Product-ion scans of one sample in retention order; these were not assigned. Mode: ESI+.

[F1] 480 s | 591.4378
strong (>30%): 411.3702 412.3737
medium (5-30%): 589.4401
weak (<5%): 413.3755 429.3817

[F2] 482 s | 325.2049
strong (>30%): 186.2245 325.2054
medium (5-30%): 187.2274 197.0148 269.1398

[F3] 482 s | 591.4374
strong (>30%): 411.3710 412.3724 589.4380
medium (5-30%): 413.3772
weak (<5%): 333.2840

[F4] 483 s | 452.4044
strong (>30%): 89.0629 133.0891 177.1166 239.1531 449.3140
medium (5-30%): 95.0873 109.1036 119.0865 121.0695 134.0937 149.0604 165.0930 437.3521 450.3153

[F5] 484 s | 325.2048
strong (>30%): 186.2239 325.2039
medium (5-30%): 187.2270 265.2618 269.1401

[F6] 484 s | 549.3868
strong (>30%): 549.3868
medium (5-30%): 337.1102 546.4191 547.3720 547.4153
weak (<5%): 97.0696 115.0776 133.0868 338.1117 421.2193 545.4137 546.3495 546.4981 547.3095

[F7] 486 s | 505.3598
strong (>30%): 502.3890 505.3594
medium (5-30%): 503.3937
weak (<5%): 101.0616 109.1013 156.0771 186.0901 377.1970 502.3217 503.8499

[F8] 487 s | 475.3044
strong (>30%): 251.0510 307.1148 363.1793
medium (5-30%): 139.0049 157.0160 252.0529 308.1181 364.1810 419.2446 472.3406 472.3781
weak (<5%): 145.0890 213.0079 473.3440

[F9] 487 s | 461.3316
strong (>30%): 458.3629 461.3323
medium (5-30%): 459.3646
weak (<5%): 105.0724 109.1062 119.0880 121.1028 133.1037 147.1196 161.1375 163.1504 293.1383 423.3589 459.3034

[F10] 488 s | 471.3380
strong (>30%): 251.0503 307.1141 363.1789 471.3393
medium (5-30%): 139.0054 157.0154 185.0123 213.0050 308.1166 364.1833 419.2414 469.3261
weak (<5%): 147.1211 166.9988

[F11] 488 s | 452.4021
strong (>30%): 89.0615 133.0889 177.1180 239.1504
medium (5-30%): 71.0879 85.1066 107.0856 109.1015 119.0880 147.1122 161.1362 253.1676 395.3775 449.3089

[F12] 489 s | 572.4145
strong (>30%): 117.0920 175.1371 261.1143 337.1127 365.1426 389.2568 569.4019
medium (5-30%): 233.1797 255.1569 331.2138 429.2910 447.3003 519.2396 563.3867

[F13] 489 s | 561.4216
strong (>30%): 117.0928 559.3918
medium (5-30%): 99.0815 108.0891 115.0784 157.1255 167.0356 175.1356 233.1734 261.1119 325.2018 558.4125 559.3199
weak (<5%): 87.0465

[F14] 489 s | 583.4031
strong (>30%): 583.4045
weak (<5%): 117.0927 163.0807 175.1346 233.1783 331.2158 365.1408 447.3013 505.3421 563.3887 580.3998 580.8914 581.3109 581.4169

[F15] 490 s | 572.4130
strong (>30%): 117.0939 175.1357 261.1152 337.1086 447.2992 505.3445 563.3854 569.4178
medium (5-30%): 99.0824 157.1051 313.2037 331.2238 365.1391 389.2570

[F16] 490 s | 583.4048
strong (>30%): 583.4044
weak (<5%): 89.0630 117.0942 125.0015 133.0904 175.1353 233.1816 331.2114 447.2995 505.3342 563.3911 580.3975 580.8991 581.4241

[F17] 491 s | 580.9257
strong (>30%): 115.0777 117.0927 175.1372 291.2222 313.2047 331.2155 337.1111 389.2561 390.2597 447.3045 505.3445 563.3824 564.3969 579.3421

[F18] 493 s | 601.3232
strong (>30%): 315.1027 601.3228
medium (5-30%): 179.0708 259.0384 471.1844 499.2520 527.2477 545.2592
weak (<5%): 177.0312 316.1064 443.1890 501.2665 528.2512 546.2634

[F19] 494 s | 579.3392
strong (>30%): 180.9924 235.0040 262.9997
medium (5-30%): 152.9976 162.9818 199.0039 216.9927 219.0094 237.0563 244.9883 264.0028 319.0636 393.1376 449.2017

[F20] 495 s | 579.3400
strong (>30%): 180.9926 235.0038 262.9994
medium (5-30%): 152.9974 162.9817 199.0032 216.9928 219.0090 237.0561 244.9884 264.0029 319.0630 449.2019
weak (<5%): 393.1378

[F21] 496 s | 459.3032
strong (>30%): 127.0412 199.0272
medium (5-30%): 153.0209 171.0320 200.0301 217.0379 457.3572
weak (<5%): 107.0885 109.0302 128.0439 133.1031 181.0161

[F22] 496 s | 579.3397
strong (>30%): 180.9926 235.0040 262.9994
medium (5-30%): 152.9972 162.9819 199.0033 216.9929 219.0090 237.0561 244.9885 264.0030 319.0630 393.1375 449.2010

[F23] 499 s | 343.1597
strong (>30%): 105.0359 163.0782
medium (5-30%): 106.0418 164.0819
weak (<5%): 341.2728

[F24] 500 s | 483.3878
strong (>30%): 481.3683 483.3887
medium (5-30%): 105.0353 480.3340 481.2809

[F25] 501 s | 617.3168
strong (>30%): 315.1014 540.0150 617.3167
medium (5-30%): 179.0701 259.0355 269.1414 331.0949 389.1746 393.9777 455.9951 475.9998 477.9994 558.0253 561.2537

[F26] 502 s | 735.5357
strong (>30%): 735.5368
weak (<5%): 89.0620 133.0891 149.0623 177.1150 184.0784 309.2839 337.1134 365.1406 556.4557 731.4613 732.4680 733.3870 733.4638

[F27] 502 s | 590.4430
strong (>30%): 117.0934 143.0355 175.1346 180.9903 323.1497 379.2137 397.2269 533.2554
medium (5-30%): 189.0414 209.0586 227.0944 245.1039 295.1547 587.4060

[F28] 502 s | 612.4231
strong (>30%): 612.4233
medium (5-30%): 180.9939 315.1036
weak (<5%): 117.0925 173.0821 175.1354 199.0036 269.1408 283.2663 389.1790 409.1379 609.3406 609.3939 610.3406

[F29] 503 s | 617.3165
strong (>30%): 315.1004 540.0139 617.3168
medium (5-30%): 179.0709 259.0372 269.1394 389.1754 393.9773 455.9933 476.0007 477.9957 558.0241 561.2499 615.4491

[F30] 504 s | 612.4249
strong (>30%): 612.4247
medium (5-30%): 609.3402
weak (<5%): 117.0933 175.1354 180.9921 209.0602 265.1212 283.2692 315.1034 417.2433 447.3021 553.2776 609.4078 610.3466

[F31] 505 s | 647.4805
strong (>30%): 337.1092 647.4824
medium (5-30%): 133.0877 644.4075 645.4063
weak (<5%): 89.0619 169.0303 177.1153 310.1646 338.1122 347.1931 519.2648

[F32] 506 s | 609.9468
strong (>30%): 117.0930 608.3818
medium (5-30%): 99.0099 133.0890 155.0718 175.1363 180.9923 215.1321 357.2652 389.2574 409.1272 447.3021 505.3402 607.4122

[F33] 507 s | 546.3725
strong (>30%): 223.0632 251.0588
medium (5-30%): 177.0570 179.0726 205.0523 207.0684 241.0747 252.0606 269.0698 279.1273 307.1217 325.1310 449.2579 543.3955

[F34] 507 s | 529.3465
strong (>30%): 177.0566 223.0628 251.0582
medium (5-30%): 151.0761 169.0521 179.0732 195.0684 205.0528 207.0670 241.0733 252.0611 269.0701 279.1276 325.1333

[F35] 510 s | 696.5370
strong (>30%): 309.2831
medium (5-30%): 133.0866 310.2851
weak (<5%): 125.0049 177.1169 367.1143 693.3942 693.4669 696.5460

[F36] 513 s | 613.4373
strong (>30%): 613.4380
medium (5-30%): 611.4166 611.9172
weak (<5%): 115.0781 125.0009 133.0886 169.0284 309.2803 310.2865 311.2918 317.1752 459.2778 599.4365 610.3848

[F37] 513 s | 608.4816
strong (>30%): 309.2835
medium (5-30%): 115.0762 125.0021 133.0866 310.2844 323.0912 367.1167 401.2938 411.1472 445.3172 455.1720 463.2538 489.3469 605.4172

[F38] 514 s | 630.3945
strong (>30%): 630.3942
medium (5-30%): 117.0925 125.0027 169.0275 175.1356 323.0909 325.2046 367.1177 401.2938 411.1459 445.3197 489.3430 621.4292 627.4503

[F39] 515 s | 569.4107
strong (>30%): 569.4131
medium (5-30%): 89.0631 567.3146 567.3846
weak (<5%): 125.0016 267.1572 415.2501 565.8589

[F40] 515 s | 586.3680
strong (>30%): 586.3679
medium (5-30%): 125.0019 133.0876 169.0273 323.0922 367.1169 401.2924 411.1430 445.3205 455.1728 583.4188
weak (<5%): 471.3388 489.3451 584.4206

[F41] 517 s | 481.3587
strong (>30%): 481.3601
medium (5-30%): 105.0372 109.1028 121.1051 189.1195 479.3292

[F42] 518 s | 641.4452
strong (>30%): 641.4460
medium (5-30%): 325.2041 337.1083
weak (<5%): 117.0925 157.1056 175.1353 186.1290 233.1768 326.2088 389.2548 447.2993 505.3449 563.3859 621.4240

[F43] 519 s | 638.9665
strong (>30%): 117.0919 175.1359 325.2037 337.1080 505.3424
medium (5-30%): 186.1252 233.1779 331.2151 389.2509 447.2983 563.3811 621.4291 635.4387 637.4380

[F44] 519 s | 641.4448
strong (>30%): 641.4451
medium (5-30%): 325.2025 337.1083
weak (<5%): 117.0933 175.1371 233.1767 313.2013 326.2060 331.2126 389.2572 447.3004 505.3435 563.3900 621.4272

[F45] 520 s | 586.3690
strong (>30%): 586.3670
medium (5-30%): 87.0453 125.0017 169.0269 323.0874 367.1172 401.2916 411.1456 445.3187 455.1716 489.3404 533.3696 577.4006 583.4114

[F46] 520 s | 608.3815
strong (>30%): 608.3814
medium (5-30%): 124.9992 133.0877 169.0285 323.0908 367.1154 411.1458 445.3206 455.1758 489.3480 533.3726 543.2230 553.2691 577.3959

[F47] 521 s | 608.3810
strong (>30%): 608.3798
medium (5-30%): 169.0282 323.0892 367.1192 411.1430 455.1693 489.3451 497.2060 507.2656 533.3717 553.2678 577.3979 604.9050 605.4131

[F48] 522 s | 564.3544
strong (>30%): 564.3533
medium (5-30%): 125.0007 133.0888 323.0910 367.1171 401.2928 411.1412 445.3150 455.1740 489.3460 533.3724 543.2258 559.3839 561.3898

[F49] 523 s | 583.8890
strong (>30%): 101.0608 125.0015 169.0265 237.0056 255.0173 367.1215 401.2921 445.3188 455.1712 489.3492 499.1932 515.3595 533.3698 577.4002

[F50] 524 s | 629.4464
strong (>30%): 115.0762 325.2017
medium (5-30%): 117.0927 133.0874 169.0288 267.0168 311.1887 387.2361 445.2822 489.3435 533.3730 577.4020 627.3674 627.4474

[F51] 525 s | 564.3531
strong (>30%): 564.3497
medium (5-30%): 125.0007 133.0887 323.0886 367.1162 411.1497 445.3221 446.3181 455.1686 489.3430 499.1982 515.3597 533.3693 559.3867

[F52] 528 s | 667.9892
strong (>30%): 665.4459 666.4496
medium (5-30%): 117.0921 175.1354 233.1771 323.0911 325.2038 357.2669 365.1408 389.2539 401.2914 447.2980 505.3397 563.3823

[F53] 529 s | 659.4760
strong (>30%): 117.0924 175.1344 233.1767 389.2579 447.3006 505.3452
medium (5-30%): 87.0463 115.0766 157.1076 186.1254 313.2034 331.2117 563.3834 621.4237

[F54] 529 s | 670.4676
strong (>30%): 670.4676
weak (<5%): 117.0923 157.1054 175.1339 325.2021 365.1427 389.2558 447.2978 505.3359 563.3878 621.4318 667.4673 667.5218 668.5261

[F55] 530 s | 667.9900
strong (>30%): 665.4456 666.4489
medium (5-30%): 117.0930 175.1350 233.1768 313.2032 325.2048 357.2645 365.1401 389.2562 401.2923 447.2991 505.3420 563.3823

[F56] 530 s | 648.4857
strong (>30%): 337.1090
medium (5-30%): 87.0464 108.0876 115.0761 117.0927 157.1246 175.1350 278.9950 338.1104 645.4984
weak (<5%): 99.0821 137.1101 233.1772 646.5084

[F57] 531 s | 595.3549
strong (>30%): 595.3544
medium (5-30%): 539.2913 593.3392
weak (<5%): 125.0004 139.1126 199.1342 257.0305 465.2126 466.2217 483.2244 521.2814 540.2942 541.2956 592.4154

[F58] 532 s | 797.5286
strong (>30%): 797.5287
medium (5-30%): 184.0756 323.0913 445.3183
weak (<5%): 279.0635 357.2656 367.1211 383.2816 401.2943 446.3271 489.3508 507.2719 795.4614 795.5696

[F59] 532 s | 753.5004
strong (>30%): 753.4990
medium (5-30%): 323.0927 401.2940 445.3211
weak (<5%): 262.9980 279.0665 339.2537 357.2655 367.1154 446.3298 463.2495 751.4540 751.5380 751.9534

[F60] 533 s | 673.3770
strong (>30%): 670.4670 670.9693 671.4722 673.3785
medium (5-30%): 407.2101
weak (<5%): 408.2116 617.3127 669.9594

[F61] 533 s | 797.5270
strong (>30%): 797.5284
medium (5-30%): 184.0756 323.0901 401.2917 445.3206
weak (<5%): 279.0647 357.2646 367.1169 383.2852 411.1391 489.3488 507.2739 777.5427 795.5620

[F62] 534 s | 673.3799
strong (>30%): 670.4659 670.9673
medium (5-30%): 407.2091 669.9595 671.4711 673.3765

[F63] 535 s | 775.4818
strong (>30%): 775.4826
medium (5-30%): 337.1091 459.3283 460.3325 773.4012
weak (<5%): 125.0019 133.0876 184.0747 229.2179 292.2298 338.1169 461.3362 487.1739 773.5547

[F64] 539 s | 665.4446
strong (>30%): 665.4456
medium (5-30%): 279.0674 313.2367 325.2053 357.2654 365.1424 393.2086 401.2940 663.4023 663.4643 663.9049
weak (<5%): 180.9909 295.2317 358.2715

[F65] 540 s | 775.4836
strong (>30%): 775.4807
weak (<5%): 124.9994 133.0878 141.1669 169.0258 177.1146 184.0769 229.2168 309.2805 337.1066 503.3106 772.5470 773.4475 773.5308

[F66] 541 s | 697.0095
strong (>30%): 117.0926 157.1057 175.1347 186.1272 233.1768 389.2559 447.2997 505.3412 563.3845 621.4217 679.4703 695.4778
medium (5-30%): 313.2014 331.2144

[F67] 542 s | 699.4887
strong (>30%): 699.4875
weak (<5%): 117.0926 157.1059 175.1349 186.1251 233.1780 313.2021 331.2141 389.2547 447.2987 505.3402 563.3846 621.4265 679.4679

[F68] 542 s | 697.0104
strong (>30%): 117.0922 157.1068 175.1348 186.1276 233.1758 389.2554 447.2986 505.3400 563.3845 621.4249 679.4708 693.4643 694.4670 695.4738

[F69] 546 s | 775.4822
strong (>30%): 775.4807
medium (5-30%): 184.0753
weak (<5%): 125.0025 133.0872 141.1667 169.0274 185.0765 337.1064 365.1407 537.3115 772.5309 773.0452 773.4788 773.5375

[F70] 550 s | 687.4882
strong (>30%): 115.0769 684.4638 684.9659 685.4665
medium (5-30%): 97.0650 117.0920 311.1862 329.1972 387.2385 389.2575 445.2827 503.3216 685.3995 685.9632

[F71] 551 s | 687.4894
strong (>30%): 684.4639 684.9663 685.4645
medium (5-30%): 115.0771 387.2419 685.9669
weak (<5%): 117.0927 133.0886 173.1191 175.1324 329.1956 445.2779 503.3246 685.8239

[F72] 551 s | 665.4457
strong (>30%): 365.1407 665.4454
medium (5-30%): 87.0449 117.0932 325.2028 357.2642 366.1461 401.2891 599.4360 662.4486 662.9458 663.3125 663.3978 663.4627

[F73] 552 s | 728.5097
strong (>30%): 728.5087
medium (5-30%): 175.1339 724.9772 725.4828
weak (<5%): 117.0922 157.1048 186.1245 389.2538 447.2972 505.3387 725.8459 725.9837 726.1785 726.5063

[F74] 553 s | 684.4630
strong (>30%): 684.4645
medium (5-30%): 87.0459 295.0117 680.9516 681.4454
weak (<5%): 115.0771 203.1298 313.0205 337.1088 366.1449 367.1474 417.2495 661.4614 681.9503

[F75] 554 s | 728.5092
strong (>30%): 728.5094
medium (5-30%): 117.0925
weak (<5%): 157.1063 175.1342 186.1266 331.2129 389.2542 447.3005 505.3421 563.3831 621.4236 724.9823 725.4857 725.8423

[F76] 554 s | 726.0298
strong (>30%): 117.0921 175.1348 186.1271 233.1758 389.2562 447.2951 505.3428 563.3868 621.4227 679.4683 723.4031 723.4905 724.4108 724.4789

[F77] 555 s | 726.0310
strong (>30%): 117.0927 157.1057 175.1346 186.1261 233.1772 389.2554 447.2984 505.3403 563.3841 621.4271 679.4681 723.4014 723.4880 724.4799

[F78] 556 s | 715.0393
strong (>30%): 115.0762 117.0924 157.1237 175.1345 233.1778 389.2548 447.2965 505.3399 563.3829 621.4255 679.4668
medium (5-30%): 157.1079 313.2017 331.2129

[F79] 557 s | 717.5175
strong (>30%): 115.0768 117.0922 175.1343 233.1764 389.2555 447.2968 505.3400 563.3813 621.4288 679.4674
medium (5-30%): 157.1061 157.1230 313.2029 331.2137

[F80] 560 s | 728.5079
strong (>30%): 728.5057
medium (5-30%): 115.0770 570.4761 725.4093 725.5095 725.8452 726.1785 726.5098
weak (<5%): 117.0922 175.1342 389.2585 447.2973 505.3395 563.3831

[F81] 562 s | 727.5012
strong (>30%): 725.5102 725.8436 727.5001
medium (5-30%): 115.0763 117.0921 505.3419 724.4052 724.4894
weak (<5%): 387.2410 389.2558 447.3013 496.3494 679.4692 725.4270

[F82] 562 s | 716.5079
strong (>30%): 713.4846 713.9854 714.4884
medium (5-30%): 115.0782 714.9862
weak (<5%): 117.0921 175.1342 387.2386 409.2706 445.2798 447.2959 563.3864 621.4241

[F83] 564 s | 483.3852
strong (>30%): 483.3868
medium (5-30%): 481.2908

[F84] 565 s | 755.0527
strong (>30%): 117.0926 157.1064 157.1240 175.1342 186.1265 233.1777 389.2563 447.2963 505.3395 563.3815 621.4248 679.4687 737.5087 753.4980

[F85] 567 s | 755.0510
strong (>30%): 117.0920 157.1054 157.1223 175.1347 186.1259 233.1767 389.2553 447.2987 505.3402 563.3829 621.4263 679.4673 737.5115 753.4979

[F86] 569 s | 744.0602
strong (>30%): 115.0767 117.0922 175.1343 233.1768 389.2545 447.2969 505.3384 563.3825 621.4236 679.4667
medium (5-30%): 157.1061 157.1229 313.1997 737.5109

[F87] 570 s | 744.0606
strong (>30%): 115.0762 117.0920 157.1226 175.1340 233.1775 389.2550 447.2958 505.3398 563.3828 621.4232 679.4685 737.5094 742.5053
medium (5-30%): 445.2796

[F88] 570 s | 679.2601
strong (>30%): 337.1078 365.1394
medium (5-30%): 338.1106 366.1433 677.4712
weak (<5%): 184.0765 367.1450

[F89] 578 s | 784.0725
strong (>30%): 117.0920 157.1051 157.1230 175.1346 184.0741 186.1259 233.1766 389.2544 447.2967 505.3402 563.3815 621.4250 679.4680 737.5091

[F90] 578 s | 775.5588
strong (>30%): 115.0768 117.0921 157.1062 157.1230 175.1343 186.1251 233.1765 389.2550 447.2970 505.3393 563.3824 621.4245 679.4680 737.5076

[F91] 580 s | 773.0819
strong (>30%): 99.0818 115.0760 117.0922 157.1053 157.1237 175.1344 233.1762 389.2522 447.2971 505.3391 563.3818 621.4244 679.4672 737.5100

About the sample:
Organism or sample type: Homo sapiens
MS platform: maXis
Preparation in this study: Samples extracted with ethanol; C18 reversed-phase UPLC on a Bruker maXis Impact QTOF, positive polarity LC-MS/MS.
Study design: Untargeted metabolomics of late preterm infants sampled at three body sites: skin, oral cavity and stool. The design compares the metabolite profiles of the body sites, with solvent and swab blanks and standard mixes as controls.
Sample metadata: material: oral cavity swab; method: C18 RP-UPLC maXis Impact positive mode; clinical group: healthy late preterm infant
